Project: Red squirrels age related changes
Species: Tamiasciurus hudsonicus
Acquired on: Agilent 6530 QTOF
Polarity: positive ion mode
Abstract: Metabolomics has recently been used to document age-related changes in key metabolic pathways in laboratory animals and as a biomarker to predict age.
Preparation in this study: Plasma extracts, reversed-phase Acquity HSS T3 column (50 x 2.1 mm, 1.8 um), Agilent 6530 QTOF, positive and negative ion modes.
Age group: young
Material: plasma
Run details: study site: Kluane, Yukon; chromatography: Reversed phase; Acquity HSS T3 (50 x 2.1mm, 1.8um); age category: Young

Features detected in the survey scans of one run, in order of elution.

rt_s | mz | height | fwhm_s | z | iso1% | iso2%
1267 | 145.955 | 5.0e3 | 153 | - | - | -
1267 | 531.362 | 3.0e3 | 5 | 1 | 32 | -
1267 | 497.275 | 2.3e3 | 5 | - | - | -
1267 | 302.306 | 7.0e3 | 4 | 1 | 26 | -
1267 | 381.264 | 2.8e3 | 6 | 1 | 31 | -
1268 | 403.246 | 6.5e3 | 4 | - | - | -
1269 | 424.342 | 1.0e4 | 4 | 1 | 30 | -
1270 | 975.271 | 4.4e3 | 4 | - | - | -
1270 | 423.230 | 4.3e3 | 4 | 1 | 26 | -
1270 | 975.380 | 3.7e3 | 5 | - | - | -
1270 | 973.484 | 3.1e3 | 4 | - | - | -
1271 | 971.269 | 7.4e3 | 5 | - | - | -
1271 | 973.600 | 2.7e3 | 4 | - | - | -
1271 | 873.950 | 2.5e3 | 5 | - | - | -
1271 | 971.046 | 1.5e4 | 3 | - | - | -
1271 | 971.161 | 1.0e4 | 6 | - | - | -
1271 | 975.157 | 4.7e3 | 6 | - | - | -
1272 | 977.383 | 2.5e3 | 6 | 1 | 54 | -
1272 | 975.713 | 2.5e3 | 6 | - | - | -
1274 | 311.222 | 3.2e3 | 7 | 1 | 25 | -
1275 | 253.215 | 5.6e3 | 7 | 1 | 22 | -
1275 | 455.313 | 4.3e3 | 4 | 1 | 33 | -
1275 | 271.227 | 2.4e3 | 11 | 1 | 21 | -
1275 | 403.243 | 2.7e3 | 3 | 1 | 28 | -
1276 | 476.276 | 5.6e3 | 4 | - | - | -
1276 | 378.259 | 8.4e3 | 4 | 1 | 27 | -
1276 | 337.236 | 6.5e3 | 20 | 1 | 27 | -
1276 | 477.286 | 2.5e3 | 3 | - | - | -
1277 | 562.348 | 1.3e4 | 4 | 1 | 30 | 7
1277 | 183.174 | 9.5e3 | 4 | 1 | 16 | -
1277 | 243.196 | 9.3e3 | 4 | 1 | 16 | -
1277 | 507.363 | 2.3e3 | 3 | - | - | -
1278 | 281.247 | 1.4e4 | 4 | 1 | 21 | -
1278 | 301.220 | 7.2e3 | 5 | - | - | -
1278 | 299.257 | 5.8e3 | 4 | 1 | 24 | -
1278 | 673.462 | 4.8e3 | 4 | 1 | 42 | -
1278 | 355.222 | 3.8e3 | 4 | - | - | -
1278 | 269.211 | 9.7e3 | 4 | 1 | 20 | -
1278 | 283.230 | 5.5e3 | 3 | 1 | 22 | -
1278 | 198.625 | 2.3e3 | 4 | - | - | -
1279 | 411.308 | 4.6e3 | 3 | - | - | -
1280 | 402.358 | 3.9e3 | 4 | 1 | 42 | -
1280 | 347.227 | 2.4e3 | 7 | - | - | -
1281 | 172.976 | 4.8e3 | 36 | - | - | -
1281 | 371.323 | 3.3e3 | 4 | - | - | -
1281 | 367.247 | 2.7e3 | 11 | - | - | -
1281 | 413.270 | 4.2e3 | 3 | 1 | 30 | -
1281 | 847.445 | 2.5e3 | 5 | 1 | 59 | 26
1282 | 353.232 | 5.1e3 | 4 | - | - | -
1282 | 113.964 | 3.3e3 | 35 | - | - | -
1282 | 182.984 | 5.6e3 | 37 | - | - | -
1283 | 427.283 | 1.1e4 | 4 | 1 | 33 | 22
1283 | 657.398 | 3.9e3 | 4 | 1 | 45 | -
1283 | 372.346 | 3.0e3 | 4 | 1 | 37 | -
1283 | 335.223 | 2.7e3 | 3 | - | - | -
1283 | 142.974 | 2.4e3 | 7 | - | - | -
1284 | 158.998 | 7.4e3 | 36 | - | - | -
1284 | 97.969 | 3.7e3 | 35 | - | - | -
1284 | 140.961 | 2.7e3 | 16 | - | - | -
1284 | 531.347 | 2.6e3 | 2 | - | - | -
1284 | 128.987 | 4.3e3 | 36 | - | - | -
1285 | 468.311 | 6.9e3 | 4 | 1 | 38 | -
1285 | 490.293 | 3.8e3 | 4 | - | - | -
1285 | 110.009 | 3.5e3 | 36 | - | - | -
1285 | 514.291 | 3.3e3 | 5 | - | - | -
1286 | 492.309 | 5.7e3 | 4 | 1 | 34 | 11
1286 | 380.275 | 2.4e3 | 4 | - | - | -
1287 | 617.369 | 2.4e3 | 7 | 1 | 48 | -
1287 | 335.222 | 3.2e3 | 9 | - | - | -
1287 | 253.216 | 3.0e3 | 6 | - | - | -
1287 | 129.980 | 2.6e3 | 36 | - | - | -
1287 | 168.983 | 2.5e3 | 41 | - | - | -
1288 | 255.232 | 1.0e4 | 8 | 1 | 20 | 7
1288 | 321.238 | 4.5e3 | 16 | 1 | 24 | -
1288 | 675.407 | 3.0e3 | 4 | 1 | 45 | -
1288 | 297.242 | 9.3e3 | 4 | 1 | 21 | -
1288 | 142.972 | 2.9e3 | 5 | - | - | -
1288 | 452.314 | 2.5e3 | 5 | - | - | -
1289 | 247.227 | 6.6e3 | 4 | - | - | -
1289 | 657.398 | 3.8e3 | 4 | 1 | 38 | -
1290 | 126.982 | 5.9e3 | 36 | - | - | -
1290 | 467.316 | 3.9e3 | 4 | - | - | -
1291 | 249.184 | 4.1e3 | 5 | - | - | -
1291 | 557.383 | 3.1e3 | 3 | 1 | 37 | -
1291 | 421.234 | 7.3e3 | 3 | - | - | -
1291 | 289.179 | 6.6e3 | 4 | 1 | 21 | -
1291 | 399.254 | 4.0e3 | 4 | - | - | -
1291 | 379.249 | 3.0e3 | 5 | - | - | -
1291 | 225.185 | 2.7e3 | 3 | - | - | -
1292 | 468.311 | 4.9e3 | 5 | - | - | -
1293 | 531.315 | 1.1e4 | 4 | 1 | 28 | -
1293 | 471.377 | 8.2e3 | 4 | 1 | 27 | -
1293 | 323.223 | 4.7e3 | 3 | - | - | -
1293 | 772.447 | 3.6e3 | 7 | 1 | 44 | -
1293 | 492.308 | 3.4e3 | 6 | - | - | -
1293 | 398.363 | 2.3e3 | 6 | - | - | -
1294 | 561.379 | 1.3e4 | 7 | 1 | 38 | 10
1294 | 339.195 | 1.3e4 | 4 | - | - | -
1294 | 427.287 | 6.6e3 | 5 | - | - | -
1294 | 397.192 | 2.7e3 | 6 | 2 | 46 | -
